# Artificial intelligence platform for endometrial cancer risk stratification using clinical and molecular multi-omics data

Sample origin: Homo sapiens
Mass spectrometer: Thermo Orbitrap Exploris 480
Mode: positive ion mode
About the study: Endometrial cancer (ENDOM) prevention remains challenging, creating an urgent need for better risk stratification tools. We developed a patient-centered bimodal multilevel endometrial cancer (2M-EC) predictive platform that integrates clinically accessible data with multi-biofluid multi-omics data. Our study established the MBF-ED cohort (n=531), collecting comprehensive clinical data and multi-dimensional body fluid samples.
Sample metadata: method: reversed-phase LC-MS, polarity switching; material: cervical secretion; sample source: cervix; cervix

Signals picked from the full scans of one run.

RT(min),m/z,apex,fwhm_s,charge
5.85,394.222,2.3e7,3,1
5.86,399.177,2.8e7,4,1
5.86,209.117,1.5e7,3,-
5.99,314.232,5.8e6,4,-
6.04,352.246,1.5e7,5,1
6.09,238.178,7.8e6,4,-
6.33,316.248,6.7e6,3,-
6.34,228.269,1.0e8,4,1
6.35,274.274,2.2e8,3,1
6.35,296.256,8.0e6,4,1
6.36,226.180,3.5e7,3,1
6.36,266.173,2.7e7,3,1
6.36,244.191,5.7e6,3,-
6.40,102.128,6.6e7,32,-
6.43,230.248,4.2e7,4,1
6.46,102.128,6.8e7,5,-
6.49,288.290,7.2e7,4,1
6.50,376.212,9.3e6,3,1
6.56,244.264,8.6e6,4,1
6.58,250.178,3.9e7,3,1
6.58,228.196,3.0e7,3,1
6.61,158.154,1.5e7,6,1
6.61,102.091,7.9e6,52,-
6.63,288.290,7.8e7,4,1
6.64,74.060,1.2e7,46,1
6.64,417.278,1.2e7,9,1
6.66,118.123,5.0e7,45,1
6.66,132.138,4.4e7,41,-
6.66,88.112,2.0e7,41,1
6.69,244.264,5.9e6,4,-
6.70,670.587,9.0e6,5,-
6.70,76.076,6.6e6,14,-
6.71,304.299,5.7e9,6,1
6.71,212.237,1.9e8,5,1
6.71,91.053,3.0e7,5,1
6.71,91.055,1.9e7,6,-
6.71,643.568,9.4e6,5,-
6.71,603.341,6.9e6,13,-
6.72,305.322,7.3e6,6,-
6.75,304.288,7.3e7,9,-
